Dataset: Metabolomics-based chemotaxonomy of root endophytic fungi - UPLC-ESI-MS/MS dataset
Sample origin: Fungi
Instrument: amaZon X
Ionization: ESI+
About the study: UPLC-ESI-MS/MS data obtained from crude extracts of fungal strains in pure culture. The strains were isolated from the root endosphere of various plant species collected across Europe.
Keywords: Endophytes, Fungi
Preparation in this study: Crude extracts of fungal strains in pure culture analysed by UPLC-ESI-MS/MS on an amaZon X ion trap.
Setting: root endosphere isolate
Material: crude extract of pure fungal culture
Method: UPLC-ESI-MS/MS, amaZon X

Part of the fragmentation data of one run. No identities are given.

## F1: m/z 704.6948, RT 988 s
232.0928 : 123
350.1545 : 986
351.1946 : 187
368.1481 : 141
477.2312 : 305
478.2885 : 51
577.2300 : 1000
578.2289 : 312

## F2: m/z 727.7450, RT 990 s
210.1253 : 209
228.1371 : 96
473.0554 : 42
555.1753 : 44
681.3867 : 187
682.3228 : 1000
683.2733 : 234

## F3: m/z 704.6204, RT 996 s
232.1061 : 188
350.1322 : 1000
351.1331 : 183
368.1630 : 85
477.2274 : 274
478.1754 : 59
577.2158 : 917
578.2137 : 231

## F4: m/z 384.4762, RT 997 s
216.0444 : 438
217.0142 : 64
229.9983 : 55
244.0229 : 167
258.0721 : 156
272.0887 : 59
296.0887 : 75
300.0356 : 69
366.1549 : 1000
367.1394 : 265

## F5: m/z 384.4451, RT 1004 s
216.0333 : 358
217.0853 : 59
230.0169 : 53
244.0648 : 115
258.0451 : 103
282.0757 : 48
296.0760 : 56
300.0340 : 76
366.1609 : 1000
367.1761 : 182

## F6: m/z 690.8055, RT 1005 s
232.0788 : 138
336.1447 : 418
350.1349 : 1000
351.1266 : 180
463.2300 : 253
477.2258 : 108
563.2348 : 987
564.2158 : 185
577.2289 : 623
578.2322 : 159

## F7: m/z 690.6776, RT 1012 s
232.0848 : 167
336.1543 : 562
350.1456 : 1000
351.1368 : 179
463.2069 : 310
477.2662 : 149
563.2095 : 948
564.2150 : 260
577.2623 : 574
578.1963 : 137

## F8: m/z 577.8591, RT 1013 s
247.1188 : 398
265.2542 : 999
266.2075 : 462
503.5035 : 272
558.1595 : 265
558.4497 : 846
559.2419 : 288
560.4386 : 224
575.3367 : 521
576.2571 : 1000

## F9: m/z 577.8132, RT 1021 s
163.1152 : 199
239.0635 : 376
247.2595 : 337
265.2115 : 558
313.2666 : 377
507.3163 : 292
547.8960 : 207
558.4679 : 821
559.3066 : 362
575.3140 : 1000

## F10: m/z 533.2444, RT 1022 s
195.0928 : 681
251.0352 : 169
263.1710 : 97
331.1937 : 92
339.2537 : 191
349.1132 : 393
475.2871 : 116
483.3569 : 93
513.3519 : 160
531.2542 : 1000

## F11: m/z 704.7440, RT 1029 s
232.1044 : 130
250.0855 : 43
350.1483 : 1000
351.1575 : 159
352.1295 : 42
368.1349 : 93
477.2144 : 248
478.2537 : 75
577.2723 : 977
578.2433 : 187

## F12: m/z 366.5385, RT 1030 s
216.0564 : 951
217.0351 : 110
230.0423 : 1000
231.0302 : 99
244.0570 : 210
267.0264 : 127
282.0626 : 241
284.0822 : 123
296.0459 : 932
297.0523 : 147

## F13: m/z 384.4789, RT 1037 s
216.0485 : 407
217.0095 : 58
230.0569 : 69
244.0557 : 147
258.0558 : 126
296.0753 : 52
300.0889 : 55
366.1476 : 1000
367.1429 : 212

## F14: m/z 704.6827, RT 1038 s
232.1159 : 204
250.1093 : 43
350.1320 : 964
351.1404 : 157
368.1438 : 170
477.2657 : 316
577.2397 : 1000
578.2275 : 295
579.2433 : 42

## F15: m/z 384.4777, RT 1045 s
216.0210 : 439
217.0510 : 69
230.0514 : 106
244.0362 : 149
258.0528 : 119
272.0605 : 58
296.0550 : 59
300.0732 : 72
366.1353 : 1000
367.1298 : 224

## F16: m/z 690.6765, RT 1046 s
232.0885 : 174
336.1400 : 454
350.1478 : 851
351.1381 : 207
463.2045 : 238
477.2260 : 127
563.2017 : 1000
564.2148 : 276
577.2438 : 500
578.2140 : 146

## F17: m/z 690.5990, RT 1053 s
232.0747 : 155
336.1512 : 481
350.1408 : 960
351.1731 : 244
463.2166 : 274
477.2080 : 164
563.2300 : 1000
564.2345 : 294
577.2487 : 577
578.1828 : 127

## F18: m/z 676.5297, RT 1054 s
218.0797 : 164
336.1481 : 877
337.1559 : 182
350.1160 : 432
449.1528 : 154
463.2058 : 248
549.2043 : 679
550.1506 : 137
563.2342 : 1000
564.2312 : 335

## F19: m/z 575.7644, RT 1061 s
235.0963 : 781
236.0566 : 187
265.2673 : 98
291.1042 : 1000
292.1296 : 122
335.1782 : 87
341.2836 : 91
393.1448 : 90
405.0797 : 88
557.2695 : 86

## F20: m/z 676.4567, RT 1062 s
218.0831 : 143
336.1685 : 924
337.1157 : 195
350.1380 : 416
449.1754 : 205
463.2515 : 251
549.2229 : 554
550.2083 : 142
563.2510 : 1000
564.2583 : 300

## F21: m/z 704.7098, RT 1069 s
232.0806 : 92
250.0916 : 52
350.1598 : 792
351.1567 : 168
368.1425 : 94
477.2229 : 299
478.2070 : 83
577.2435 : 1000
578.2399 : 236

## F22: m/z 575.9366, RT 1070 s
235.0355 : 890
245.1639 : 146
265.1898 : 260
291.0754 : 1000
292.0903 : 130
319.2723 : 133
341.1672 : 150
406.1475 : 171
501.2312 : 152
557.2860 : 138

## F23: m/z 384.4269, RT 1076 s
216.0391 : 410
217.0252 : 45
230.0428 : 51
244.0662 : 152
258.0822 : 111
296.0816 : 49
300.0700 : 65
366.1326 : 1000
367.1365 : 255

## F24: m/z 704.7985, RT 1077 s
232.0934 : 135
350.1271 : 1000
351.1397 : 233
352.2441 : 57
368.1109 : 86
477.2459 : 296
577.2471 : 928
578.1935 : 168
579.2697 : 59
659.3379 : 67

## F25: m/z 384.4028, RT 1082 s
216.0202 : 473
230.0549 : 101
244.0168 : 156
258.0550 : 134
272.0771 : 43
284.1113 : 115
296.0695 : 66
300.0485 : 66
366.1487 : 1000
367.1607 : 245

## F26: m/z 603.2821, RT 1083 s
265.2430 : 167
341.2703 : 1000
342.2729 : 152
527.4308 : 422
538.8904 : 204
545.3873 : 279
546.3484 : 256
584.0327 : 302
585.0547 : 153
587.5093 : 153

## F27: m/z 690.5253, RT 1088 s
232.0897 : 218
336.1378 : 482
350.1237 : 1000
351.1458 : 200
463.2154 : 306
477.2508 : 116
563.2374 : 900
564.2170 : 187
577.2308 : 463
644.3822 : 144

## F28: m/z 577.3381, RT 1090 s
235.0857 : 482
238.9366 : 607
245.1470 : 667
265.1744 : 1000
312.1938 : 434
313.2666 : 883
358.7096 : 470
498.5618 : 423
535.1118 : 942
575.4970 : 583

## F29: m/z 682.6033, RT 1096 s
200.1676 : 71
210.1216 : 1000
211.1159 : 83
228.0830 : 399
328.0935 : 84
428.9753 : 79
455.2464 : 177
555.2095 : 303
556.3021 : 78
654.3616 : 72

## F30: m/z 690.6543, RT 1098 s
232.0821 : 149
336.1647 : 457
350.1057 : 883
351.1421 : 124
463.2484 : 282
477.2469 : 128
563.2232 : 1000
564.2050 : 206
577.1984 : 539
682.3392 : 195

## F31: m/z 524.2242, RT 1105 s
419.0438 : 173
420.1371 : 165
465.0946 : 885
466.0883 : 422
501.0073 : 1000
502.2315 : 847
502.7573 : 721
503.3607 : 444
504.0807 : 269
504.4658 : 146

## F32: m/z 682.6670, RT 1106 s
210.1215 : 1000
211.1157 : 82
228.0886 : 374
229.1880 : 68
455.2834 : 140
456.2030 : 42
555.2463 : 346
556.2721 : 141

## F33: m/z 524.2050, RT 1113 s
420.1224 : 156
465.1006 : 827
466.1024 : 473
501.0490 : 1000
501.4210 : 771
501.8451 : 896
502.4311 : 913
502.9945 : 552
503.3920 : 308
504.0807 : 170

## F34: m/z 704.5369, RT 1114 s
232.0522 : 202
350.1227 : 965
351.1698 : 246
361.8716 : 80
368.1292 : 139
477.1898 : 291
478.2020 : 77
577.2266 : 1000
578.2444 : 223
682.2941 : 90

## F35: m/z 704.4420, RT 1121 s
232.1540 : 123
250.0513 : 52
350.1373 : 1000
351.1627 : 177
361.8995 : 58
368.1974 : 130
477.2018 : 288
577.2219 : 882
578.2737 : 209
682.3550 : 145

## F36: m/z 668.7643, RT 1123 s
196.0286 : 139
210.1209 : 592
228.0864 : 234
361.8550 : 150
541.2743 : 169
567.7031 : 206
569.6327 : 1000
570.6302 : 202
589.9399 : 104
640.2628 : 132

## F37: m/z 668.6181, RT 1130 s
196.1306 : 198
200.1109 : 140
210.1369 : 846
228.1151 : 282
361.8607 : 98
541.2739 : 340
567.6835 : 167
569.6221 : 1000
570.7051 : 176
640.3506 : 97

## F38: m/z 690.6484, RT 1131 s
232.1928 : 162
336.1235 : 406
350.1515 : 1000
463.2169 : 343
563.2552 : 724
564.2596 : 272
577.2345 : 667
667.6179 : 274
682.3410 : 163
683.1920 : 184

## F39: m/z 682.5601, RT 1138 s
200.0999 : 97
210.1082 : 1000
211.1142 : 74
228.1313 : 423
328.1210 : 60
455.2735 : 155
456.2499 : 60
473.0451 : 61
555.2284 : 388
654.3351 : 101

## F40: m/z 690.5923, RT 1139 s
232.0294 : 122
250.0166 : 95
336.1183 : 465
350.1303 : 1000
351.0851 : 141
463.2011 : 349
530.2719 : 94
563.1927 : 854
564.1818 : 171
577.2878 : 471

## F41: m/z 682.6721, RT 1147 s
200.1370 : 61
210.1209 : 1000
211.1056 : 129
228.0893 : 583
229.0089 : 45
427.1115 : 45
455.1840 : 297
554.9460 : 54
555.2499 : 350
556.1765 : 70

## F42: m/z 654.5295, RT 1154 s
196.0785 : 889
210.0785 : 1000
228.0718 : 243
229.0420 : 429
314.1165 : 269
426.4034 : 234
441.3188 : 378
442.2242 : 269
541.2279 : 359
626.1880 : 404

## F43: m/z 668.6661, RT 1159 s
196.1307 : 248
210.0724 : 1000
214.0532 : 152
228.0886 : 322
441.2600 : 204
455.2811 : 81
541.1981 : 208
555.1678 : 109
569.6194 : 65
640.2833 : 171

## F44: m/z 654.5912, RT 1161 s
196.0647 : 529
210.1781 : 750
214.0992 : 1000
215.1381 : 357
441.2810 : 257
513.0550 : 188
541.1890 : 218
553.4604 : 200
554.4739 : 170
637.4092 : 286
